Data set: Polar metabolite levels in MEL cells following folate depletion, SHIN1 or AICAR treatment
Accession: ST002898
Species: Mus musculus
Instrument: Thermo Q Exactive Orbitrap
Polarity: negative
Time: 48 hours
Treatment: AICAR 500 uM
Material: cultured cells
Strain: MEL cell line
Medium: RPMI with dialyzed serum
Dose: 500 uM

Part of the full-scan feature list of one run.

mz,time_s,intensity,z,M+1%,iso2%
421.079,136,1.9e5,-,-,-
344.035,136,1.9e5,-,-,-
183.102,136,1.8e5,-,-,-
254.067,136,1.8e5,-,-,-
297.072,136,1.8e5,-,-,-
341.062,136,1.8e5,-,-,-
439.099,136,1.7e5,-,-,-
404.086,136,1.7e5,-,-,-
127.076,136,1.6e5,-,-,-
154.087,136,1.6e5,-,-,-
307.067,136,1.5e5,-,-,-
271.045,136,1.5e5,-,-,-
237.051,136,1.5e5,-,-,-
155.035,136,1.4e5,-,-,-
414.067,136,1.4e5,-,-,-
353.062,136,1.3e5,-,-,-
293.077,136,1.3e5,-,-,-
285.072,136,1.2e5,-,-,-
330.083,136,1.2e5,-,-,-
398.072,136,1.2e5,-,-,-
501.664,136,1.2e5,-,-,-
313.067,136,1.0e5,-,-,-
245.066,136,9.7e4,-,-,-
301.067,136,9.4e4,-,-,-
315.083,136,9.1e4,-,-,-
178.051,136,9.0e4,-,-,-
215.092,136,8.9e4,-,-,-
313.119,136,8.6e4,-,-,-
218.030,136,8.6e4,-,-,-
312.072,136,8.6e4,-,-,-
149.035,136,8.2e4,-,-,-
378.241,136,7.6e4,-,-,-
239.031,136,7.1e4,-,-,-
239.067,136,7.0e4,-,-,-
223.036,137,1.1e6,1,9,6
226.035,137,6.6e5,1,8,-
360.057,137,4.9e5,1,21,-
199.024,137,4.8e5,-,-,-
183.030,137,4.5e5,-,-,-
298.056,137,4.1e5,-,-,-
241.144,137,3.6e5,-,-,-
274.056,137,2.9e5,-,-,-
227.067,137,2.2e5,-,-,-
152.035,137,2.1e5,-,-,-
151.999,137,2.0e5,-,-,-
320.062,137,1.9e5,-,-,-
263.077,137,1.7e5,-,-,-
355.078,137,1.4e5,-,-,-
192.030,137,9.9e4,-,-,-
281.077,137,9.3e4,-,-,-
201.076,137,8.1e4,-,-,-
409.099,137,8.0e4,-,-,-
222.040,137,7.5e4,-,-,-
363.057,137,7.0e4,-,-,-
234.061,139,8.3e5,-,-,-
329.051,139,3.9e5,-,-,-
145.014,140,1.0e6,1,6,-
128.011,140,2.0e5,-,-,-
207.012,140,1.7e5,-,-,-
87.045,140,1.7e5,-,-,-
154.051,141,1.1e5,-,-,-
202.108,141,1.1e5,-,-,-
251.019,141,7.3e4,-,-,-
257.030,143,2.5e5,-,-,-
329.062,143,1.4e5,-,-,-
169.087,143,7.1e4,-,-,-
329.099,143,6.9e4,-,-,-
303.035,144,8.0e5,1,13,-
215.019,144,4.2e5,1,9,-
129.055,144,3.2e5,-,-,-
108.009,144,1.3e5,-,-,-
271.009,144,1.0e5,-,-,-
122.024,144,8.2e4,-,-,-
208.061,144,7.0e4,-,-,-
241.035,146,6.4e5,1,11,-
212.056,146,5.0e5,1,11,-
198.040,146,3.6e5,-,-,-
326.051,146,2.8e5,-,-,-
217.035,146,2.4e5,-,-,-
185.056,146,1.6e5,-,-,-
153.019,146,9.6e4,-,-,-
331.078,146,8.7e4,-,-,-
451.089,146,8.4e4,-,-,-
164.035,146,8.2e4,-,-,-
112.985,146,7.7e4,-,-,-
268.093,146,7.2e4,-,-,-
130.998,147,5.1e5,-,-,-
203.002,147,1.4e5,-,-,-
179.046,147,9.0e4,-,-,-
397.099,147,7.6e4,-,-,-
185.009,149,5.2e5,-,-,-
213.963,149,1.5e5,-,-,-
363.079,149,1.0e5,-,-,-
232.924,149,8.2e4,-,-,-
139.051,150,1.1e6,1,5,-
300.083,150,7.4e5,1,12,-
293.051,150,6.5e5,1,9,-
273.061,150,3.6e5,-,-,-
121.040,150,3.0e5,-,-,-
169.014,150,2.7e5,-,-,-
170.009,150,1.7e5,-,-,-
390.067,150,1.4e5,-,-,-
263.040,150,1.2e5,-,-,-
269.041,150,1.2e5,-,-,-
166.062,150,1.1e5,-,-,-
130.051,150,1.0e5,-,-,-
165.030,150,8.9e4,-,-,-
194.009,150,8.2e4,-,-,-
199.007,150,8.0e4,-,-,-
302.051,152,4.2e5,1,18,-
268.057,152,1.1e5,-,-,-
152.022,152,8.3e4,-,-,-
317.051,153,3.3e5,-,-,-
123.020,153,2.9e5,-,-,-
176.071,153,2.1e5,-,-,-
135.056,153,1.6e5,-,-,-
146.046,153,1.6e5,-,-,-
301.020,153,8.3e4,-,-,-
149.001,154,5.9e5,-,-,-
166.038,154,2.1e5,-,-,-
226.108,154,8.1e4,-,-,-
171.012,156,8.2e5,1,11,-
143.035,156,6.1e5,-,-,-
151.040,156,5.9e5,-,-,-
196.061,156,2.0e5,-,-,-
125.029,156,1.6e5,-,-,-
136.016,156,1.2e5,-,-,-
356.062,156,9.8e4,-,-,-
213.004,157,5.2e5,-,-,-
113.024,157,2.8e5,-,-,-
173.045,157,1.3e5,-,-,-
244.082,157,1.2e5,-,-,-
109.029,157,9.1e4,-,-,-
137.024,157,8.8e4,-,-,-
371.073,157,8.4e4,-,-,-
259.009,157,7.9e4,-,-,-
295.041,157,7.6e4,-,-,-
179.011,157,7.3e4,-,-,-
74.991,159,2.0e5,-,-,-
92.021,159,1.7e5,-,-,-
454.317,159,9.4e4,-,-,-
484.119,159,8.0e4,-,-,-
197.009,159,7.3e4,-,-,-
232.046,160,9.2e5,1,9,-
187.024,160,8.0e5,1,9,-
247.045,160,5.8e5,-,-,-
96.977,160,2.3e5,-,-,-
243.062,160,2.2e5,-,-,-
227.030,160,1.8e5,-,-,-
320.098,160,1.5e5,-,-,-
210.004,160,1.4e5,-,-,-
195.041,160,1.3e5,-,-,-
283.022,160,1.2e5,-,-,-
453.088,160,1.2e5,-,-,-
88.040,160,8.0e4,-,-,-
131.071,160,7.5e4,-,-,-
258.061,162,7.3e5,1,10,-
214.035,162,6.8e5,-,-,-
172.958,162,6.8e5,-,-,-
126.032,162,6.6e5,-,-,-
155.082,162,4.7e5,-,-,-
219.014,162,4.6e5,-,-,-
170.046,162,2.7e5,-,-,-
138.019,162,2.3e5,-,-,-
267.062,162,2.1e5,-,-,-
310.041,162,2.1e5,-,-,-
262.578,162,1.8e5,-,-,-
227.019,162,1.8e5,-,-,-
85.999,162,1.2e5,-,-,-
110.012,162,1.0e5,-,-,-
214.048,162,1.0e5,-,-,-
182.057,162,1.0e5,-,-,-
198.077,162,9.8e4,-,-,-
118.998,162,9.7e4,-,-,-
282.025,162,9.4e4,-,-,-
112.988,162,9.2e4,-,-,-
323.062,162,8.2e4,-,-,-
183.077,162,8.2e4,-,-,-
960.027,162,8.1e4,-,-,-
391.069,162,8.1e4,-,-,-
269.077,162,7.0e4,-,-,-
167.035,162,6.9e4,-,-,-
156.030,163,1.1e6,1,7,-
346.041,163,3.9e5,1,15,-
154.998,163,2.7e5,-,-,-
112.040,163,2.7e5,-,-,-
261.025,163,1.9e5,-,-,-
74.025,163,1.9e5,-,-,-
184.061,163,1.5e5,-,-,-
365.072,163,1.4e5,-,-,-
280.046,163,9.5e4,-,-,-
427.099,163,8.9e4,-,-,-
381.067,163,8.4e4,-,-,-
135.045,163,7.9e4,-,-,-
421.079,163,7.7e4,-,-,-
345.046,164,6.6e5,1,9,9
272.041,164,5.9e5,1,11,-
83.014,164,5.0e5,-,-,-
330.046,164,3.8e5,-,-,-
238.035,164,3.0e5,-,-,-
406.099,164,2.9e5,-,-,-
299.040,164,2.7e5,-,-,-
201.051,164,2.3e5,-,-,-
409.062,164,2.1e5,-,-,-
224.020,164,2.1e5,-,-,-
211.072,164,1.8e5,-,-,-
349.077,164,1.8e5,-,-,-
139.999,164,1.4e5,-,-,-
125.043,164,1.3e5,-,-,-
482.119,164,1.2e5,-,-,-
195.113,164,1.0e5,-,-,-
125.073,164,9.8e4,-,-,-
163.113,164,7.6e4,-,-,-
371.059,166,3.0e5,-,-,-
141.030,166,2.5e5,-,-,-
959.525,166,1.4e5,-,-,-
874.677,166,9.6e4,-,-,-
102.028,166,6.9e4,-,-,-
301.056,167,3.4e5,-,-,-
226.072,167,2.2e5,-,-,-
168.041,167,1.5e5,-,-,-
249.022,167,1.2e5,-,-,-
176.028,167,7.9e4,-,-,-
143.071,169,1.0e5,-,-,-
728.561,169,7.8e4,-,-,-
214.072,170,1.5e5,-,-,-
327.046,170,1.4e5,-,-,-
133.050,170,1.3e5,-,-,-
253.046,172,9.9e5,1,12,-
958.521,172,2.2e5,2,78,-
111.020,172,1.7e5,-,-,-
332.062,173,7.8e5,1,19,-
366.067,173,6.6e5,1,12,-
242.030,173,4.9e5,-,-,-
281.041,173,2.9e5,-,-,-
102.019,173,2.4e5,-,-,-
410.094,173,1.4e5,-,-,-
243.051,173,1.4e5,-,-,-
158.082,173,1.1e5,-,-,-
208.061,173,9.7e4,-,-,-
114.056,173,8.7e4,-,-,-
394.062,173,8.3e4,-,-,-
448.090,173,8.2e4,-,-,-
200.020,174,9.6e5,1,9,-
286.056,174,9.6e5,-,-,-
98.025,174,5.4e5,-,-,-
193.062,174,3.2e5,-,-,-
212.083,174,1.6e5,-,-,-
168.975,174,1.3e5,-,-,-
231.014,174,1.2e5,-,-,-
358.078,174,1.2e5,-,-,-
342.046,174,1.2e5,-,-,-
197.064,174,9.2e4,-,-,-
213.040,174,8.3e4,-,-,-
121.040,176,4.3e5,-,-,-
346.078,176,4.2e5,1,19,-
413.083,176,2.4e5,1,23,-
290.051,176,1.6e5,-,-,-
436.090,176,1.2e5,-,-,-
408.078,176,8.4e4,-,-,-
278.051,176,7.7e4,-,-,-
98.001,176,7.5e4,-,-,-
299.052,176,7.0e4,-,-,-
418.080,177,6.3e5,-,-,-
311.052,177,5.1e5,-,-,-
345.093,177,7.4e4,-,-,-
188.986,177,6.9e4,-,-,-
229.046,179,4.4e5,-,-,-
244.046,179,4.4e5,1,9,-
417.083,179,1.8e5,-,-,-
177.040,179,8.7e4,-,-,-
361.088,179,6.9e4,-,-,-
98.996,180,8.8e5,-,-,-
123.056,180,6.8e5,-,-,-
304.067,180,3.8e5,1,20,-
140.046,180,2.7e5,-,-,-
81.046,180,2.3e5,-,-,-
449.074,180,1.8e5,-,-,-
256.057,180,1.4e5,-,-,-
327.083,180,1.4e5,-,-,-
287.059,180,1.3e5,-,-,-
187.044,180,1.2e5,-,-,-
546.090,180,8.9e4,-,-,-
108.020,180,8.9e4,-,-,-
156.043,180,7.8e4,-,-,-
273.025,182,8.3e5,1,16,-
231.031,182,6.0e5,-,-,-
335.025,182,5.3e5,1,14,-
291.035,182,3.4e5,1,16,-
386.073,182,3.2e5,-,-,-
268.030,182,1.8e5,-,-,-
411.078,182,1.8e5,-,-,-
873.673,182,1.7e5,-,-,-
362.072,182,1.6e5,-,-,-
166.051,182,1.3e5,-,-,-
72.009,182,1.2e5,-,-,-
224.031,182,1.0e5,-,-,-
318.046,182,7.7e4,-,-,-
432.095,182,7.3e4,-,-,-
379.051,183,2.9e5,-,-,-
360.093,183,2.4e5,-,-,-
387.037,183,9.2e4,-,-,-
143.035,185,1.0e6,1,7,-
75.009,185,1.0e6,-,-,-
142.998,185,9.6e5,1,6,-
83.014,185,4.8e5,-,-,-
861.121,185,2.2e5,-,-,-
241.011,185,2.0e5,-,-,-
515.051,185,2.0e5,-,-,-
289.017,185,1.9e5,-,-,-
189.051,185,1.7e5,-,-,-
369.057,185,1.5e5,-,-,-
476.084,185,1.2e5,-,-,-
261.061,185,9.0e4,-,-,-
312.055,185,8.1e4,-,-,-
580.120,185,6.9e4,-,-,-
183.041,186,1.0e6,1,9,-
309.009,186,9.5e5,1,9,-
405.048,186,9.2e5,1,20,-
287.040,186,7.6e5,1,14,-
581.117,186,2.7e5,1,30,-
259.009,186,2.4e5,-,-,-
404.052,186,2.3e5,-,-,-
364.052,186,2.3e5,-,-,-
308.012,186,2.3e5,-,-,-
96.009,186,1.9e5,-,-,-
380.083,186,1.9e5,-,-,-
141.019,186,1.8e5,-,-,-
197.006,186,1.6e5,-,-,-
119.012,186,1.6e5,-,-,-
378.104,186,1.5e5,-,-,-
230.035,186,1.4e5,-,-,-
475.089,186,1.2e5,-,-,-
375.057,186,9.1e4,-,-,-
860.124,186,8.9e4,-,-,-
127.015,186,7.9e4,-,-,-
437.074,186,7.7e4,-,-,-
243.008,186,7.7e4,-,-,-
265.082,186,7.3e4,-,-,-
197.993,187,5.3e5,-,-,-
115.051,187,4.6e5,-,-,-
396.078,187,3.8e5,-,-,-
397.062,187,2.7e5,-,-,-
262.056,187,2.7e5,-,-,-
153.000,187,2.7e5,-,-,-
386.986,187,2.6e5,-,-,-
231.050,187,2.5e5,-,-,-
236.004,187,1.7e5,-,-,-
123.902,187,1.7e5,-,-,-
183.030,187,1.3e5,-,-,-
181.025,187,1.1e5,-,-,-
208.985,187,9.7e4,-,-,-
168.041,187,9.2e4,-,-,-
172.061,187,9.0e4,-,-,-
257.077,187,8.0e4,-,-,-
227.128,187,7.6e4,-,-,-
511.100,187,7.5e4,-,-,-
80.012,187,7.2e4,-,-,-
142.051,189,2.4e5,-,-,-
218.066,189,1.7e5,-,-,-
158.993,189,1.1e5,-,-,-
365.091,189,9.1e4,-,-,-
105.936,189,7.3e4,-,-,-
161.045,190,3.5e5,-,-,-
233.030,190,1.7e5,-,-,-
473.073,190,1.7e5,-,-,-
404.100,190,1.6e5,-,-,-
325.067,190,1.6e5,-,-,-
102.056,190,1.4e5,-,-,-
497.085,190,1.2e5,-,-,-
577.104,190,9.0e4,-,-,-
377.053,192,8.7e5,1,12,-
130.014,192,2.5e5,-,-,-
159.041,192,2.5e5,-,-,-
376.057,192,1.8e5,-,-,-
435.058,192,1.4e5,-,-,-
292.067,192,1.1e5,-,-,-
116.051,192,1.1e5,-,-,-
243.014,192,9.9e4,-,-,-
448.090,192,9.7e4,-,-,-
268.046,192,7.2e4,-,-,-
364.088,193,6.1e5,-,-,-
199.072,193,5.3e5,-,-,-
100.004,193,2.3e5,-,-,-
288.072,193,1.9e5,-,-,-
104.035,193,1.5e5,-,-,-
271.009,193,1.3e5,-,-,-
248.041,193,1.2e5,-,-,-
176.056,195,8.3e5,1,7,-
443.094,195,2.0e5,-,-,-
95.025,195,1.7e5,-,-,-
176.020,195,1.3e5,-,-,-
131.035,195,1.3e5,-,-,-
401.053,195,1.2e5,-,-,-
435.093,195,8.2e4,-,-,-
165.067,195,7.4e4,-,-,-
383.073,195,7.2e4,-,-,-
110.024,196,9.3e5,-,-,-
228.015,196,4.4e5,-,-,-
170.009,196,3.3e5,-,-,-
